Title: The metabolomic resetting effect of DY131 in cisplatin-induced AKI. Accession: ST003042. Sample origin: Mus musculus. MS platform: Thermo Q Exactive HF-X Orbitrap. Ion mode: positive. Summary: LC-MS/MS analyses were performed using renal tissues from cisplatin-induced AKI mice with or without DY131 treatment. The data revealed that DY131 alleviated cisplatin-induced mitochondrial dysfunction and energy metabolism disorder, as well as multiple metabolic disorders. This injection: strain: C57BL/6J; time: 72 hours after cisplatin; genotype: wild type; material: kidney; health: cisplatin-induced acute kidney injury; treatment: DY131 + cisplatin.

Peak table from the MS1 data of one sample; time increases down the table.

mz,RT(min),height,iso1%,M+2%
153.1,11.47,7.8e4,-,-
91.1,11.47,2.0e4,-,-
225.2,11.47,1.7e4,-,-
148.0,11.47,1.4e4,-,-
214.1,11.47,8.6e3,-,-
279.2,11.47,8.1e3,-,-
296.2,11.47,7.1e3,-,-
786.6,11.49,9.3e3,-,-
230.9,11.49,8.7e3,-,-
208.2,11.50,1.8e5,-,-
223.1,11.50,7.0e3,-,-
85.1,11.52,3.0e4,-,-
176.1,11.52,7.7e3,-,-
420.3,11.52,7.5e3,-,-
184.2,11.54,1.6e4,-,-
161.1,11.54,1.2e4,-,-
175.1,11.54,8.1e3,-,-
381.2,11.54,6.9e3,-,-
685.2,11.54,6.3e3,-,-
187.1,11.57,5.0e4,-,-
433.3,11.57,9.2e3,-,-
496.3,11.57,9.1e3,-,-
196.2,11.57,8.5e3,-,-
192.1,11.57,6.8e3,-,-
768.5,11.57,6.5e3,-,-
298.2,11.57,6.5e3,-,-
216.1,11.57,6.4e3,-,-
226.2,11.58,9.5e4,-,-
256.3,11.58,7.8e4,-,-
224.2,11.58,2.2e4,-,-
260.2,11.58,9.2e3,-,-
288.3,11.60,2.1e5,-,-
142.1,11.60,8.9e4,-,-
124.1,11.60,8.1e4,-,-
220.1,11.60,9.9e3,-,-
223.1,11.60,9.2e3,-,-
612.2,11.60,9.1e3,-,-
295.1,11.60,8.7e3,-,-
137.0,11.61,2.9e5,-,-
208.2,11.61,1.9e5,-,-
213.2,11.66,2.2e4,-,-
251.0,11.66,8.6e3,-,-
304.1,11.66,6.2e3,-,-
169.1,11.68,2.1e5,-,-
226.2,11.68,1.0e5,-,-
124.1,11.68,8.6e4,-,-
298.2,11.68,6.7e3,-,-
197.1,11.69,1.8e4,-,-
204.1,11.69,9.9e3,-,-
72.1,11.71,6.8e3,-,-
210.2,11.72,9.5e4,-,-
85.1,11.72,3.8e4,-,-
198.2,11.72,1.6e4,-,-
368.2,11.72,1.3e4,-,-
142.1,11.74,8.7e4,-,-
80.0,11.74,3.8e4,-,-
208.2,11.75,2.1e5,-,-
169.1,11.75,1.9e5,-,-
256.3,11.75,1.0e5,20,7
187.1,11.75,5.9e4,-,-
231.0,11.75,1.1e4,-,-
381.1,11.75,6.1e3,-,-
194.2,11.77,1.3e5,-,-
223.1,11.77,7.6e3,-,-
124.1,11.79,9.0e4,-,-
196.2,11.79,1.3e4,-,-
284.2,11.79,9.9e3,-,-
313.2,11.79,8.7e3,-,-
359.1,11.79,7.2e3,-,-
226.2,11.80,9.3e4,-,-
153.1,11.82,9.1e4,-,-
182.2,11.82,3.6e4,-,-
147.0,11.83,3.1e5,-,-
295.2,11.83,7.5e3,-,-
325.8,11.83,6.8e3,-,-
85.1,11.85,4.7e4,-,-
329.2,11.85,7.7e3,-,-
208.2,11.90,1.9e5,-,-
213.2,11.90,2.0e4,-,-
433.3,11.90,8.2e3,-,-
194.1,11.91,1.1e5,-,-
217.1,11.91,7.2e3,-,-
74.1,11.94,1.1e5,-,-
